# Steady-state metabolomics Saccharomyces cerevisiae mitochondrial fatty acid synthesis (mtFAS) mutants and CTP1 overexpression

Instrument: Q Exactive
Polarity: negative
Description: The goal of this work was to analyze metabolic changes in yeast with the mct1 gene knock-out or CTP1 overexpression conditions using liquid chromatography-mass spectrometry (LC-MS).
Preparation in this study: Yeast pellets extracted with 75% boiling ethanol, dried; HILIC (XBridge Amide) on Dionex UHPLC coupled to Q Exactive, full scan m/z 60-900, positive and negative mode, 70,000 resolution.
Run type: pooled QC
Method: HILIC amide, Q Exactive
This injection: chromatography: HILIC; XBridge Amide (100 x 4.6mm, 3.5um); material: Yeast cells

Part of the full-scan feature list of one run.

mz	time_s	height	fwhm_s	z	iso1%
130.088	579	2.5e6	6	-	-
128.036	580	1.2e6	4	-	-
188.057	581	2.6e6	11	1	11
130.088	581	2.4e6	2	-	-
85.004	582	9.7e5	67	-	-
272.086	582	1.1e6	16	-	-
128.036	583	1.3e6	10	1	8
88.043	584	5.3e6	12	1	4
130.088	584	2.5e6	3	-	-
113.025	584	1.2e6	2	-	-
116.036	584	1.1e6	14	-	-
106.041	585	6.3e6	5	-	-
89.044	585	1.6e6	17	-	-
132.057	585	1.1e6	3	1	6
486.209	585	1.7e6	14	-	-
387.141	586	1.9e6	13	1	22
187.115	586	9.7e5	6	-	-
336.067	587	7.1e6	21	1	14
597.194	587	1.1e6	11	-	-
134.061	588	2.1e6	15	1	9
109.041	588	1.2e6	12	-	-
113.025	588	1.2e6	3	-	-
335.073	588	3.2e6	21	-	-
358.114	588	1.1e6	22	-	-
299.096	589	1.1e6	21	-	-
113.025	589	1.1e6	1	-	-
344.099	589	1.3e6	20	-	-
113.025	590	1.1e6	10	-	-
134.061	592	1.7e6	3	-	-
88.043	592	2.5e6	5	-	-
417.151	597	5.0e6	10	1	20
307.123	599	1.8e6	24	1	17
147.030	599	3.5e6	23	-	-
129.020	600	3.0e6	24	-	-
275.065	604	1.6e6	18	-	-
293.029	604	3.3e6	14	-	-
412.087	604	1.6e6	12	-	-
486.158	604	1.6e6	16	1	19
72.009	605	4.1e6	20	-	-
295.024	605	1.3e6	14	-	-
100.934	605	1.0e6	19	-	-
259.091	605	6.6e6	20	-	-
106.041	606	3.2e6	6	-	-
118.055	607	1.2e6	19	1	11
203.029	609	5.4e6	29	1	5
460.167	613	1.3e6	24	-	-
287.054	620	2.6e6	23	1	10
106.041	621	4.7e6	1	1	5
146.966	623	2.2e6	47	-	-
130.051	623	1.3e6	13	-	-
242.080	625	1.6e6	13	1	9
758.047	629	1.3e6	117	-	-
74.027	630	1.5e6	5	-	-
132.868	632	1.4e6	41	-	-
74.027	634	1.7e6	5	-	-
258.182	635	1.9e6	13	-	-
377.086	635	6.2e6	6	1	13
506.155	636	9.5e5	9	1	22
175.061	636	3.6e6	24	-	-
164.039	637	3.8e6	13	1	6
135.895	637	1.3e6	5	1	7
106.041	638	2.8e6	1	-	-
128.040	638	1.5e6	2	-	-
195.906	639	9.9e5	7	1	10
194.906	639	5.7e6	13	-	-
441.034	641	5.2e6	10	1	24
231.099	641	1.6e6	7	-	-
600.299	641	9.4e5	8	1	33
74.025	641	4.5e6	1	-	-
263.071	641	1.2e6	8	-	-
267.011	642	3.3e6	13	-	-
467.117	642	9.4e5	9	-	-
341.109	643	6.4e6	12	-	-
106.041	643	2.0e6	3	1	10
146.041	643	2.6e6	2	-	-
129.039	644	6.2e6	3	-	-
146.040	644	3.2e6	5	-	-
215.960	644	1.2e6	20	-	-
195.051	645	2.9e6	29	-	-
184.971	645	2.8e6	19	-	-
168.028	646	2.9e6	22	-	-
146.041	647	3.6e6	4	-	-
146.038	647	1.2e6	4	-	-
337.063	647	1.2e6	19	1	15
165.960	647	5.4e6	21	-	-
227.961	647	4.1e6	22	-	-
184.974	647	9.8e5	19	-	-
146.041	647	4.9e6	5	-	-
100.934	648	7.1e6	3	-	-
106.041	648	4.0e6	1	-	-
116.072	648	1.2e6	15	-	-
201.981	649	1.4e6	21	1	17
183.977	649	1.3e6	12	-	-
411.083	649	9.4e5	11	1	22
99.926	649	4.6e6	23	-	-
665.121	649	2.4e6	18	-	-
297.022	650	3.4e6	15	-	-
181.976	650	1.5e6	21	-	-
106.041	650	2.0e6	1	-	-
130.088	651	3.5e6	84	-	-
